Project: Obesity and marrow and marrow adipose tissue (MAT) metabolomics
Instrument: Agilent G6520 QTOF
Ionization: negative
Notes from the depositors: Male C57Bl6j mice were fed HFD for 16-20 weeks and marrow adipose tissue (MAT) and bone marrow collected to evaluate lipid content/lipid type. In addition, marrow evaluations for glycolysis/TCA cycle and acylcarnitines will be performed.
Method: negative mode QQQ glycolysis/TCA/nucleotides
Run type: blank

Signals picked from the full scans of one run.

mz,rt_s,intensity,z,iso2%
268.902,38,1.7e3,-,-
586.348,40,2.0e3,1,-
256.236,60,1.5e3,-,-
621.322,74,4.8e3,1,36
586.349,74,2.0e3,1,-
417.322,91,1.6e3,-,-
339.035,96,3.0e3,1,42
329.095,96,2.1e3,-,-
516.277,96,1.7e3,-,-
325.021,97,6.5e3,1,42
345.091,97,6.4e3,1,42
527.274,97,1.9e3,-,-
288.068,97,1.4e3,-,-
360.143,97,1.3e3,-,-
249.034,98,1.1e4,-,-
170.834,98,7.7e3,-,-
172.832,98,6.3e3,-,-
274.053,98,5.2e3,-,-
160.843,98,5.2e3,-,-
162.839,98,5.0e3,-,-
168.837,98,4.4e3,-,-
515.284,98,2.9e3,-,-
331.104,98,2.3e3,-,-
316.064,98,2.1e3,-,-
276.051,98,2.0e3,-,-
543.284,98,1.9e3,-,-
389.122,98,1.8e3,-,-
164.837,98,1.8e3,-,-
317.094,98,1.6e3,-,-
664.339,98,1.5e3,-,-
528.280,98,1.5e3,-,-
415.180,98,1.4e3,-,-
461.270,99,5.4e3,-,-
388.135,99,2.8e3,-,-
472.247,99,2.7e3,-,-
463.267,99,2.3e3,1,-
530.305,99,1.8e3,-,-
462.267,99,1.8e3,-,-
585.332,99,1.6e3,-,-
431.178,99,1.6e3,-,-
661.371,99,1.5e3,-,-
419.208,99,1.3e3,-,-
545.290,99,1.3e3,-,-
486.252,100,2.6e3,-,-
389.127,100,2.0e3,-,-
390.131,100,1.6e3,-,-
501.267,101,2.6e3,-,-
445.223,101,1.4e3,-,-
637.336,102,1.6e3,-,-
407.281,102,1.3e3,-,-
174.956,103,1.5e3,-,-
488.280,104,3.4e3,-,-
462.263,105,1.6e3,-,-
531.296,107,2.0e3,-,-
487.283,108,1.0e4,-,-
489.278,108,5.5e3,1,-
470.257,108,5.3e3,-,-
503.275,109,4.3e3,-,-
433.295,109,2.6e3,-,-
444.241,109,2.6e3,-,-
504.286,109,2.1e3,-,-
697.349,109,1.9e3,-,-
446.236,109,1.6e3,-,-
683.335,109,1.5e3,-,-
663.341,110,2.7e3,-,-
671.327,110,2.4e3,-,-
505.271,110,2.1e3,-,-
473.250,110,1.9e3,-,-
699.349,110,1.9e3,-,-
715.339,110,1.8e3,-,-
727.359,110,1.8e3,1,-
491.265,110,1.5e3,-,-
645.297,110,1.4e3,-,-
416.271,110,1.4e3,-,-
474.252,110,1.3e3,-,-
472.252,111,2.7e3,-,-
439.180,111,2.2e3,-,-
300.929,111,2.2e3,-,-
729.351,111,2.0e3,-,-
665.331,111,1.8e3,-,-
571.257,111,1.7e3,-,-
409.168,111,1.5e3,-,-
419.205,111,1.4e3,-,-
717.339,111,1.4e3,-,-
500.247,111,1.3e3,-,-
649.307,111,1.3e3,-,-
541.246,112,3.2e3,-,-
657.301,112,2.6e3,1,-
599.274,112,2.4e3,1,-
675.319,112,2.4e3,-,-
539.248,112,2.3e3,-,-
613.274,112,2.2e3,-,-
555.250,112,2.2e3,-,-
497.224,112,2.1e3,-,-
525.241,112,2.1e3,1,-
629.284,112,1.9e3,-,-
481.215,112,1.9e3,-,-
687.314,112,1.6e3,-,-
567.271,112,1.6e3,1,-
523.252,112,1.5e3,-,-
509.238,112,1.5e3,-,-
733.340,112,1.5e3,-,-
669.316,112,1.3e3,-,-
543.236,113,4.5e3,-,-
501.237,113,3.0e3,-,-
615.281,113,2.9e3,-,-
583.273,113,2.5e3,1,-
641.303,113,2.1e3,1,95
427.175,113,2.1e3,-,-
619.275,113,2.0e3,1,-
511.233,113,1.9e3,-,-
613.279,113,1.9e3,1,-
587.274,113,1.9e3,-,-
659.539,113,1.8e3,-,-
493.234,113,1.8e3,-,-
627.290,113,1.8e3,1,-
635.330,113,1.7e3,-,-
553.252,113,1.7e3,-,-
445.209,113,1.6e3,-,-
495.222,113,1.6e3,-,-
701.336,113,1.5e3,1,-
409.173,113,1.4e3,-,-
685.321,113,1.4e3,1,-
589.268,113,1.3e3,-,-
527.240,114,3.2e3,-,-
499.216,114,3.1e3,-,-
469.202,114,2.8e3,-,-
222.952,114,2.6e3,-,-
116.908,114,2.4e3,-,-
455.184,114,2.3e3,-,-
655.312,114,2.0e3,1,-
561.257,114,1.9e3,-,-
713.340,114,1.6e3,1,-
523.243,114,1.6e3,-,-
389.176,114,1.4e3,-,-
395.276,114,1.4e3,-,-
625.300,114,1.3e3,1,-
411.165,114,1.3e3,-,-
417.323,115,3.9e3,1,-
601.271,115,3.5e3,1,68
393.279,115,3.0e3,-,-
118.904,115,2.5e3,-,-
246.941,115,2.4e3,-,-
564.346,115,2.3e3,-,-
597.277,115,2.3e3,-,-
731.339,115,2.2e3,-,-
569.259,115,2.2e3,-,-
467.209,115,1.9e3,-,-
581.278,115,1.7e3,1,-
577.260,115,1.6e3,-,-
653.312,115,1.5e3,-,-
611.281,115,1.4e3,1,-
283.266,116,3.4e4,1,3
617.272,116,3.9e3,-,-
557.247,116,3.7e3,-,-
483.206,116,3.1e3,-,-
659.305,116,2.4e3,-,-
186.974,116,1.7e3,-,-
463.222,116,1.3e3,-,-
108.997,117,1.2e4,1,6
497.221,117,2.3e3,-,-
471.216,117,2.1e3,-,-
639.315,117,1.7e3,-,-
567.264,117,1.7e3,-,-
123.012,118,4.8e3,-,-
59.015,118,2.3e3,-,-
675.311,118,2.0e3,-,-
603.271,118,1.7e3,-,-
90.986,118,1.6e3,-,-
256.238,119,2.0e3,-,-
539.249,119,1.7e3,-,-
76.971,121,1.4e3,-,-
427.179,122,3.0e3,-,-
425.166,122,3.0e3,-,-
529.246,122,2.4e3,-,-
272.938,122,2.2e3,-,-
257.926,122,2.1e3,-,-
150.888,122,1.7e3,-,-
344.939,122,1.6e3,-,-
268.802,123,3.9e3,-,-
499.210,123,3.3e3,-,-
485.216,123,3.2e3,-,-
263.054,123,3.0e3,-,-
270.799,123,2.9e3,-,-
503.228,123,2.4e3,-,-
266.805,123,2.4e3,-,-
315.116,123,2.3e3,-,-
441.180,123,2.3e3,-,-
691.310,123,2.2e3,-,-
92.928,123,1.9e3,-,-
325.026,123,1.8e3,-,-
288.070,123,1.6e3,-,-
411.175,123,1.6e3,-,-
94.925,123,1.5e3,-,-
316.065,123,1.4e3,-,-
502.230,123,1.3e3,-,-
134.895,124,3.0e4,-,-
247.042,124,2.4e4,1,-
136.892,124,1.0e4,-,-
274.054,124,2.4e3,-,-
388.139,124,2.0e3,-,-
372.141,124,2.0e3,-,-
409.168,124,1.6e3,-,-
501.216,125,3.8e3,-,-
545.243,125,2.3e3,-,-
487.222,125,2.2e3,-,-
431.183,125,1.8e3,-,-
486.235,125,1.5e3,-,-
329.099,126,4.5e3,-,-
429.186,126,2.3e3,-,-
388.135,126,2.2e3,-,-
137.893,126,1.3e3,-,-
132.901,127,1.7e3,-,-
369.140,127,1.4e3,-,-
469.212,128,1.6e3,-,-
330.094,128,1.4e3,-,-
383.149,129,1.8e3,-,-
117.929,130,4.1e3,-,-
955.976,130,3.9e3,1,40
128.035,130,3.4e3,-,-
453.168,130,3.1e3,1,-
345.097,130,2.6e3,-,-
118.929,130,1.4e3,-,-
100.934,131,2.2e3,-,-
158.912,131,1.7e3,-,-
621.323,132,5.6e4,1,43
585.346,132,3.5e4,1,9
331.101,132,2.5e3,-,-
160.911,132,2.1e3,-,-
441.187,132,2.0e3,-,-
317.103,132,1.9e3,-,-
425.172,132,1.7e3,-,-
116.929,133,3.4e4,-,-
583.326,133,3.0e3,-,-
114.935,133,2.3e3,-,-
371.149,133,1.8e3,-,-
447.196,133,1.8e3,-,-
737.454,133,1.5e3,1,-
497.229,133,1.4e3,-,-
741.484,133,1.3e3,1,-
575.251,134,4.4e3,1,63
445.190,134,3.9e3,-,-
135.895,134,3.7e3,-,-
559.252,134,3.6e3,1,-
573.248,134,3.4e3,-,-
443.182,134,3.1e3,-,-
459.192,134,3.0e3,-,-
533.230,134,2.7e3,-,-
633.287,134,2.6e3,1,-
631.282,134,2.5e3,-,-
589.258,134,2.5e3,1,-
387.151,134,2.4e3,-,-
457.191,134,2.4e3,-,-
647.289,134,2.3e3,-,-
343.113,134,2.3e3,-,-
619.282,134,2.2e3,-,-
545.250,134,2.2e3,-,-
399.157,134,2.1e3,-,-
389.149,134,2.0e3,-,-
739.467,134,1.8e3,-,-
667.304,134,1.8e3,-,-
677.315,134,1.4e3,-,-
359.126,134,1.4e3,-,-
369.147,134,1.4e3,-,-
261.058,135,7.8e3,-,-
649.288,135,3.7e3,1,61
535.230,135,3.4e3,1,-
461.194,135,3.3e3,-,-
591.255,135,3.2e3,-,-
475.199,135,2.6e3,-,-
198.955,135,2.6e3,-,-
647.283,135,2.5e3,-,-
505.230,135,2.3e3,-,-
705.317,135,2.2e3,-,-
663.316,135,2.1e3,-,-
415.178,135,2.1e3,-,-
707.331,135,2.0e3,-,-
665.301,135,1.9e3,-,-
473.212,135,1.8e3,-,-
765.348,135,1.8e3,-,-
609.271,135,1.8e3,-,-
595.280,135,1.7e3,-,-
721.326,135,1.7e3,-,-
763.353,135,1.7e3,-,-
693.318,135,1.7e3,-,-
477.209,135,1.6e3,-,-
419.187,135,1.6e3,-,-
325.183,135,1.6e3,-,-
289.098,135,1.5e3,-,-
703.322,135,1.5e3,-,-
360.146,135,1.5e3,-,-
357.141,135,1.4e3,-,-
679.309,135,1.3e3,-,-
258.923,136,1.4e4,-,-
330.922,136,1.1e4,-,-
194.907,136,5.7e3,-,-
332.919,136,4.6e3,-,-
195.812,136,3.9e3,-,-
257.927,136,3.7e3,-,-
259.923,136,2.8e3,-,-
153.869,136,2.8e3,-,-
331.921,136,2.7e3,-,-
314.909,136,2.7e3,-,-
276.934,136,2.6e3,-,-
329.922,136,2.5e3,-,-
199.806,136,2.4e3,-,-
155.867,136,2.2e3,-,-
794.953,136,2.0e3,-,-
894.950,136,1.9e3,-,-
260.921,136,1.8e3,-,-
844.950,136,1.8e3,-,-
311.915,136,1.3e3,-,-
197.809,137,4.2e3,-,-
160.842,137,2.5e3,-,-
744.958,137,2.2e3,-,-
944.945,137,1.8e3,-,-
694.959,137,1.4e3,-,-
162.840,138,2.7e3,-,-
164.838,138,1.4e3,-,-
487.285,139,3.3e3,1,53
330.977,139,1.9e3,-,-
230.987,139,1.7e3,-,-
280.985,139,1.3e3,-,-
380.977,140,2.1e3,-,-
430.976,140,1.9e3,-,-
461.270,140,1.7e3,-,-
130.993,143,1.7e3,-,-
473.282,145,1.8e3,-,-
421.229,148,1.2e4,1,10
230.989,151,1.5e3,-,-
293.180,152,1.8e3,-,-
404.185,155,1.3e3,-,-
339.201,156,2.0e3,-,-
265.150,158,2.5e3,1,-
325.187,159,1.4e4,1,8
283.071,159,1.9e3,-,-
119.021,159,1.3e3,-,-
311.171,162,1.4e4,1,9
563.113,162,1.4e3,-,-
174.956,163,1.9e3,-,-
248.974,165,1.1e5,1,-
297.154,166,5.6e3,-,-
339.036,169,1.4e3,-,-
285.103,171,1.5e3,-,-
322.170,171,1.3e3,-,-
283.266,173,3.4e4,1,3
257.928,174,1.3e3,-,-
281.251,177,6.4e3,1,-
168.990,178,4.8e3,-,-
251.098,180,3.4e3,1,-
269.250,180,1.6e3,-,-
255.235,183,2.6e4,1,-
207.139,183,5.8e3,1,-
339.037,185,1.8e3,-,-
356.996,185,1.4e3,-,-
253.218,188,1.5e3,-,-
289.911,190,1.3e3,-,-
241.218,191,1.6e3,-,-
248.974,192,9.9e4,1,-
227.203,194,2.4e3,-,-
487.281,199,1.6e3,-,-
199.171,210,3.4e3,-,-
165.024,210,1.5e3,-,-
329.095,213,1.4e3,-,-
421.226,216,1.3e3,-,-
366.889,220,1.3e3,-,-
293.178,221,2.0e3,-,-
285.102,223,1.4e3,-,-
339.035,225,1.8e3,-,-
227.201,229,1.3e3,-,-
290.909,233,1.3e3,-,-
171.139,240,1.4e3,-,-
311.170,249,1.4e3,-,-
157.124,250,1.5e3,-,-
149.028,259,1.3e3,-,-
356.997,265,1.5e3,-,-
256.237,268,2.0e3,-,-
345.090,268,1.9e3,-,-
487.282,269,1.5e3,-,-
173.958,271,1.3e3,-,-
119.020,272,1.3e3,-,-
366.889,273,1.6e3,-,-
128.034,289,1.5e3,-,-
329.095,289,1.3e3,-,-
285.104,294,1.4e3,-,-
208.073,306,1.5e3,-,-
230.987,316,1.3e3,-,-
290.909,319,1.3e3,-,-
171.139,326,1.3e3,-,-
272.885,327,2.8e3,-,-
176.046,327,2.6e3,-,-
285.102,328,1.6e3,-,-
207.070,329,9.5e3,-,-
101.061,330,1.3e3,-,-
208.072,334,1.6e3,-,-
332.863,340,2.5e3,-,-
330.863,340,2.1e3,-,-
230.988,342,1.4e3,-,-
330.920,345,1.5e3,-,-
311.171,350,1.3e3,-,-
